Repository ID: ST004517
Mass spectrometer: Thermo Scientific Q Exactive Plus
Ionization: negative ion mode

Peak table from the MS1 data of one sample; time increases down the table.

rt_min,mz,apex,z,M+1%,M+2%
13.57,917.248,4.9e5,1,30,-
13.57,827.213,2.7e5,-,-,-
13.57,956.243,2.4e5,1,27,-
13.57,493.301,1.7e5,-,-,-
13.57,276.197,1.7e5,-,-,-
13.57,844.229,1.6e5,-,-,-
13.57,934.238,1.4e5,1,28,-
13.58,617.476,1.0e6,1,42,-
13.58,541.320,8.0e5,1,33,-
13.58,343.249,7.8e5,1,20,-
13.58,444.312,5.4e5,1,28,-
13.58,700.156,5.1e5,1,24,-
13.58,397.168,3.6e5,1,26,-
13.58,472.229,2.5e5,-,-,-
13.58,685.464,2.2e5,-,-,-
13.58,678.135,2.0e5,1,19,-
13.58,343.285,2.0e5,-,-,-
13.58,443.313,1.7e5,-,-,-
13.58,834.567,1.4e5,1,46,-
13.59,481.299,9.1e5,1,30,4
13.59,333.220,8.6e5,1,22,29
13.59,382.260,6.1e5,1,24,-
13.59,433.218,4.6e5,-,-,-
13.59,404.242,4.5e5,1,27,-
13.59,372.275,3.9e5,1,26,-
13.59,265.217,3.7e5,1,23,-
13.59,891.253,2.7e5,-,-,-
13.59,981.245,2.7e5,1,43,-
13.59,930.267,2.6e5,1,45,-
13.59,599.395,1.7e5,-,-,-
13.59,817.576,1.7e5,1,47,13
13.59,413.266,1.7e5,-,-,-
13.59,1020.259,1.4e5,-,-,-
13.59,496.310,1.4e5,1,39,-
13.59,438.171,1.3e5,-,-,-
13.59,998.238,1.2e5,-,-,-
13.59,355.202,1.1e5,-,-,-
13.60,538.179,5.1e5,1,40,17
13.60,589.375,3.3e5,1,35,-
13.60,499.379,2.5e5,1,38,-
13.60,645.026,1.7e5,-,-,-
13.60,543.369,1.2e5,-,-,-
13.62,764.191,6.2e5,1,28,5
13.62,284.223,5.0e5,1,16,-
13.62,101.981,4.5e5,-,-,-
13.62,742.148,3.0e5,-,-,-
13.62,523.364,2.8e5,1,36,-
13.62,366.265,2.0e5,-,-,-
13.62,435.151,1.6e5,-,-,-
13.62,955.252,1.3e5,-,-,-
13.62,1045.261,1.2e5,-,-,-
13.62,508.356,1.2e5,-,-,-
13.62,715.129,1.2e5,-,-,-
13.62,331.204,1.1e5,-,-,-
13.63,285.244,3.6e5,-,-,-
13.64,789.193,9.6e5,1,27,5
13.64,828.205,4.9e5,1,30,-
13.64,466.294,2.8e5,1,23,-
13.64,806.184,2.7e5,1,32,-
13.64,234.150,2.3e5,-,-,-
13.64,709.039,1.6e5,1,21,48
13.66,500.313,1.6e5,-,-,-
13.66,462.299,1.1e5,1,23,-
13.67,853.232,5.5e5,1,29,-
13.67,892.245,3.0e5,1,33,7
13.67,870.223,2.0e5,1,29,-
13.67,413.302,1.7e5,1,26,-
13.68,271.228,1.2e5,-,-,-
13.69,571.289,2.5e5,1,30,-
13.69,347.259,2.3e5,1,27,-
13.69,956.243,2.1e5,1,34,-
13.69,258.916,9.9e4,-,-,-
13.70,917.248,3.5e5,1,35,7
13.70,934.240,1.6e5,1,33,-
13.70,709.402,1.3e5,1,40,-
13.70,469.227,1.1e5,1,31,-
13.71,475.328,3.5e5,1,28,-
13.72,295.228,9.6e5,1,19,-
13.72,981.246,2.1e5,1,31,-
13.72,1020.258,1.1e5,1,37,-
13.72,495.279,2.4e5,1,31,-
13.72,519.317,2.1e5,1,27,-
13.72,375.254,1.8e5,1,25,-
13.72,469.257,1.2e5,1,22,-
13.72,243.197,1.0e5,1,16,-
13.73,257.212,2.1e5,1,17,-
13.73,645.326,1.9e5,1,29,8
13.74,180.973,2.3e5,-,-,-
13.74,165.041,1.7e5,-,-,-
13.74,219.984,1.6e5,1,7,-
13.75,248.961,2.4e5,1,5,-
13.75,152.978,2.1e5,-,-,-
13.75,287.971,2.0e5,1,8,-
13.75,399.254,1.5e5,1,23,-
13.75,251.948,9.9e4,-,-,-
13.76,151.997,2.9e5,1,5,-
13.76,1045.261,1.6e5,1,40,9
13.76,212.937,1.5e5,-,-,-
13.76,173.926,1.0e5,-,-,-
13.77,115.921,7.3e5,-,-,-
13.77,173.978,1.6e5,-,-,-
13.77,185.950,1.6e5,-,-,-
13.77,326.982,1.4e5,1,10,-
13.77,1109.255,1.2e5,1,40,-
13.77,279.233,2.6e5,-,-,-
13.77,316.948,1.2e5,-,-,-
13.77,355.959,1.2e5,-,-,-
13.77,258.995,1.2e5,-,-,-
13.77,955.252,1.0e5,-,-,-
13.79,500.266,1.1e5,1,28,-
13.80,507.317,1.6e5,1,29,-
13.82,637.395,3.2e5,1,35,-
13.83,311.202,1.0e6,1,23,-
13.83,257.212,5.9e5,1,15,-
13.83,317.233,3.9e5,1,20,-
13.83,474.322,2.6e5,1,30,-
13.83,465.262,1.4e5,1,22,-
13.84,361.260,9.4e5,1,19,-
13.84,537.328,2.8e5,1,29,-
13.84,537.364,2.1e5,-,-,-
13.84,524.305,1.4e5,-,-,-
13.84,576.339,1.2e5,1,28,-
13.84,429.247,1.2e5,-,-,-
13.84,581.390,1.1e5,-,-,-
13.86,405.286,7.4e5,1,26,-
13.86,301.166,7.3e5,1,12,-
13.86,449.312,5.3e5,1,25,-
13.86,656.250,4.5e5,1,51,21
13.86,337.143,3.7e5,1,17,42
13.86,493.338,3.2e5,1,28,-
13.86,427.281,1.9e5,1,26,-
13.86,410.252,1.7e5,1,19,-
13.86,449.263,1.0e5,1,24,-
13.87,249.150,1.5e5,-,-,-
13.87,431.317,1.3e5,1,27,-
13.87,84.008,1.3e5,-,-,-
13.87,917.248,1.1e5,1,27,-
13.87,401.091,1.0e5,-,-,-
13.87,442.296,4.0e5,1,26,-
13.89,560.359,2.4e5,1,36,-
13.89,543.331,2.0e5,1,35,-
13.89,582.341,1.1e5,-,-,-
13.90,353.212,5.0e5,-,-,-
13.90,446.328,2.9e5,1,28,-
13.90,462.181,1.9e5,1,27,-
13.90,875.645,9.9e4,-,-,-
13.92,545.333,9.8e5,1,30,-
13.92,584.344,4.2e5,1,34,-
13.92,569.333,1.8e5,-,-,-
13.92,356.187,1.8e5,-,-,-
13.93,507.273,2.8e5,1,27,-
13.93,513.254,1.2e5,1,36,-
13.95,384.275,7.1e5,1,22,-
13.95,406.257,4.8e5,1,24,-
13.95,399.184,3.9e5,1,30,-
13.95,525.307,3.0e5,-,-,-
13.95,689.495,2.6e5,1,39,-
13.95,474.245,2.2e5,1,29,-
13.95,413.094,2.2e5,-,-,-
13.95,357.218,1.6e5,1,22,-
13.95,440.187,1.4e5,-,-,-
13.95,527.304,1.4e5,1,28,-
13.95,384.236,1.4e5,-,-,-
13.95,382.181,1.3e5,-,-,-
13.95,443.316,1.2e5,-,-,-
13.95,356.281,1.1e5,-,-,-
13.95,298.711,1.0e5,-,-,-
13.96,453.262,4.6e5,1,20,-
13.96,435.234,3.4e5,1,25,-
13.96,350.270,1.5e5,-,-,-
13.97,433.296,4.9e5,1,30,-
13.98,505.224,3.9e5,1,31,-
13.98,481.280,3.2e5,1,29,-
13.98,474.286,1.2e5,1,29,-
13.98,472.343,1.0e5,-,-,-
14.02,407.291,7.0e5,1,24,4
14.02,437.254,5.5e5,1,32,-
14.02,358.252,2.8e5,1,22,34
14.02,480.309,2.2e5,1,27,-
14.02,385.271,1.4e5,1,21,-
14.04,190.928,3.0e5,-,-,-
14.04,293.249,1.7e5,1,23,-
14.05,479.337,4.7e5,1,32,-
14.05,151.996,2.9e5,-,-,-
14.05,180.973,2.1e5,-,-,-
14.05,146.939,1.6e5,-,-,-
14.05,433.332,1.5e5,1,32,-
14.05,523.364,1.5e5,1,39,-
14.05,212.937,1.0e5,-,-,-
14.05,251.948,1.0e5,-,-,-
14.06,258.995,1.3e5,-,-,-
14.06,451.328,3.1e5,1,24,-
14.06,257.212,2.6e5,1,14,-
14.07,297.243,8.0e5,1,19,-
14.07,392.248,6.0e5,1,20,4
14.08,393.228,5.2e5,1,22,-
14.09,451.354,6.2e5,1,28,5
14.09,490.365,3.8e5,1,29,-
14.10,271.228,6.8e5,1,15,-
14.11,152.978,2.1e5,-,-,-
14.11,248.960,2.1e5,-,-,-
14.11,287.971,2.1e5,-,-,-
14.11,326.982,1.5e5,1,9,-
14.11,355.958,1.0e5,-,-,-
14.12,219.984,1.8e5,-,-,-
14.12,316.947,1.0e5,-,-,-
14.12,173.978,1.7e5,1,5,-
14.12,491.338,1.0e5,1,35,-
14.13,326.234,1.6e5,1,21,-
14.13,568.362,1.2e5,1,31,8
14.15,349.202,8.6e5,1,21,-
14.15,350.270,2.1e5,1,25,-
14.15,401.076,1.1e5,1,30,15
14.15,363.181,1.1e5,-,-,-
14.15,479.284,1.0e5,1,35,-
14.16,220.147,6.4e5,1,15,-
14.18,386.237,3.4e5,1,26,4
14.18,419.301,2.5e5,1,28,-
14.18,375.275,2.3e5,1,22,-
14.18,447.064,9.9e4,-,-,-
14.18,339.215,3.9e5,1,19,-
14.18,463.327,1.9e5,1,25,-
14.18,378.226,1.7e5,-,-,-
14.18,507.353,1.0e5,-,-,-
14.19,653.375,3.1e5,1,33,9
14.19,692.386,9.9e4,1,36,-
14.21,373.163,9.6e5,1,22,-
14.21,412.174,4.2e5,1,24,-
14.21,507.369,3.2e5,1,35,-
14.21,461.363,1.9e5,1,30,-
14.21,351.181,1.6e5,1,19,-
14.21,441.150,1.4e5,-,-,-
14.23,477.343,6.8e5,1,26,4
14.23,516.354,2.9e5,1,27,5
14.24,587.287,2.6e5,1,36,-
14.24,298.006,1.9e5,-,-,-
14.26,488.302,2.2e5,1,27,-
14.26,523.364,2.0e5,1,27,-
14.26,471.273,1.5e5,1,29,-
14.26,583.349,1.2e5,1,28,-
14.26,621.401,1.1e5,1,41,-
14.27,493.353,2.9e5,1,34,-
14.27,453.262,2.3e5,1,22,-
14.27,447.348,1.0e5,1,36,-
14.29,521.333,9.5e5,1,29,5
14.29,503.374,3.7e5,-,-,-
14.29,356.187,3.6e5,1,20,-
14.29,464.314,3.2e5,1,24,-
14.29,483.273,2.7e5,1,24,-
14.29,504.379,2.1e5,-,-,-
14.29,84.008,1.6e5,-,-,-
14.29,539.323,1.4e5,1,27,8
14.30,144.923,9.5e5,-,-,-
14.31,191.007,7.1e5,1,7,-
14.31,80.012,2.0e5,-,-,-
14.31,101.981,5.4e5,-,-,-
14.31,392.248,1.7e5,1,21,4
14.31,524.299,1.0e5,1,28,-
14.32,495.296,1.7e5,1,24,-
14.32,297.243,1.1e5,-,-,-
14.33,84.991,9.6e5,1,1,-
14.33,606.241,1.3e5,1,40,19
14.33,287.971,1.5e5,-,-,-
14.34,519.240,1.8e5,1,30,-
14.34,389.306,1.1e5,1,31,-
14.35,106.041,2.4e5,-,-,-
14.35,270.943,2.1e5,-,-,-
14.36,144.923,9.7e5,-,-,-
14.36,116.921,1.7e5,-,-,-
14.36,377.142,1.6e5,-,-,-
14.37,169.025,5.6e5,-,-,-
14.37,344.281,2.6e5,1,21,-
14.37,196.036,2.2e5,1,8,-
14.37,585.272,2.2e5,1,38,-
14.37,491.278,1.5e5,1,29,-
14.37,334.252,1.2e5,-,-,-
14.37,383.291,1.1e5,-,-,-
14.38,589.303,4.9e5,1,34,9
14.38,451.270,1.5e5,1,25,-
14.40,351.203,6.1e5,1,19,8
14.40,305.197,1.1e5,-,-,-
14.40,390.214,1.0e5,1,22,-
14.41,586.360,8.5e5,1,32,7
14.41,615.336,1.1e5,1,32,-
14.42,326.982,1.2e5,1,12,-
14.43,173.978,1.5e5,-,-,-
14.44,623.416,3.6e5,1,39,8
14.46,407.244,1.6e5,1,24,-
14.47,353.231,1.5e5,1,17,-
14.48,589.303,8.4e5,1,39,8
14.48,674.319,1.2e5,1,40,-
14.49,582.510,6.4e5,1,39,9
14.49,621.521,4.5e5,1,41,9
14.49,611.285,1.4e5,1,37,8
14.49,696.301,9.9e4,1,42,10
14.51,327.233,1.1e5,1,25,-
14.52,487.113,1.1e5,1,33,22
14.53,84.991,6.8e5,-,-,-
14.55,370.296,6.3e5,1,22,3
14.55,587.287,6.2e5,-,-,-
14.55,285.243,5.0e5,1,18,1
14.55,409.307,1.4e5,1,26,-
14.56,740.438,1.0e5,1,42,-
14.59,417.301,1.5e5,1,34,-
14.59,163.113,1.1e5,1,14,-
14.60,353.200,4.9e5,1,18,4
14.60,497.218,1.6e5,1,28,-
14.62,106.041,7.3e5,-,-,-
14.63,549.287,3.0e5,1,34,4
14.63,588.296,2.6e5,-,-,-
14.63,483.273,3.1e5,1,24,-
14.63,639.495,2.5e5,1,42,11
14.63,566.315,2.0e5,1,35,8
14.64,426.301,6.6e5,1,28,5
14.64,511.318,1.2e5,1,48,14
14.64,202.908,1.1e5,-,-,-
14.66,144.923,8.8e5,-,-,-
14.66,251.948,1.5e5,-,-,-
14.69,116.928,6.0e5,-,-,-
14.70,392.317,1.5e5,1,23,-
14.71,106.041,9.3e5,-,-,-
14.74,607.385,2.6e5,1,39,11
14.75,116.928,9.0e5,-,-,-
14.75,169.025,7.5e5,1,6,-
14.75,101.981,3.0e5,-,-,-
14.75,116.921,2.7e5,-,-,-
14.75,635.500,1.3e5,-,-,-
14.76,183.934,2.5e5,-,-,-
14.76,341.143,2.1e5,-,-,-
14.77,106.041,2.2e5,-,-,-
14.77,132.868,1.9e5,-,-,-
14.77,113.926,1.4e5,-,-,-
14.78,231.932,9.7e5,-,-,-
14.78,596.489,3.9e5,1,41,6
14.78,99.926,2.9e5,1,8,3
14.78,505.263,2.0e5,1,31,-
14.78,117.929,1.9e5,-,-,-
14.78,398.132,1.0e5,1,29,35
14.79,379.158,3.6e5,1,24,-
14.79,325.238,3.4e5,1,21,-
14.79,101.934,3.4e5,1,5,-
14.79,377.273,3.3e5,1,20,-
14.79,559.473,2.3e5,1,39,-
14.79,465.304,2.2e5,1,26,-
14.79,311.169,2.1e5,1,18,6
14.79,187.942,2.0e5,-,-,-
14.79,134.895,1.8e5,-,-,-
14.79,265.148,1.5e5,1,13,-
14.79,353.200,1.4e5,1,18,-
14.79,248.960,1.4e5,-,-,-
14.79,493.336,1.4e5,1,39,-
14.79,98.939,1.4e5,-,-,-
14.79,642.395,1.3e5,1,48,-
14.79,471.332,1.2e5,1,35,-
14.81,145.924,2.1e5,1,9,-
14.81,383.353,1.2e5,1,24,-
14.81,489.322,1.1e5,1,35,12
14.82,586.505,2.4e5,1,36,8
14.82,473.312,1.1e5,1,25,-
14.82,421.226,1.0e5,1,22,-
14.84,106.041,8.1e5,-,-,-
14.84,101.981,1.7e5,-,-,-
14.84,129.976,1.0e5,-,-,-
14.86,84.009,1.1e6,-,-,-
14.86,365.246,1.1e5,1,24,40
14.87,397.226,2.1e5,1,21,5
14.87,475.343,1.6e5,1,36,6
14.89,503.214,1.3e5,1,39,14
14.89,479.359,1.2e5,1,34,-
14.90,606.241,6.2e5,1,43,19
14.90,84.991,5.8e5,-,-,-
14.90,124.001,7.6e5,-,-,-
14.90,375.185,2.1e5,1,22,-
14.90,173.978,1.3e5,-,-,-
14.92,106.041,9.3e5,1,5,-
14.93,325.184,8.3e5,-,-,-
14.95,191.007,4.1e5,-,-,-
14.95,298.006,1.9e5,1,11,-
14.95,151.996,1.8e5,1,5,-
14.95,152.978,1.4e5,-,-,-
14.96,106.041,5.7e5,-,-,-
14.96,326.188,1.6e5,-,-,-
15.01,168.987,1.4e5,-,-,-
15.04,549.364,1.7e5,1,30,6
15.04,588.375,1.5e5,1,33,7
15.05,106.041,6.6e5,1,6,-
15.06,84.991,5.6e5,-,-,-
15.11,101.981,4.6e5,-,-,-
15.11,146.966,1.6e5,-,-,-
15.14,428.317,1.4e5,1,31,-
15.14,106.041,5.9e5,-,-,-
15.18,481.157,1.3e5,1,33,16
15.20,372.312,1.3e5,1,26,-
15.21,144.923,5.6e5,-,-,-
15.22,603.495,1.1e5,1,41,9
15.22,625.516,1.0e5,-,-,-
15.23,169.025,5.3e5,-,-,-
15.24,116.921,3.1e5,1,6,4
15.24,394.332,1.8e5,1,24,-
15.25,116.928,4.9e5,-,-,-
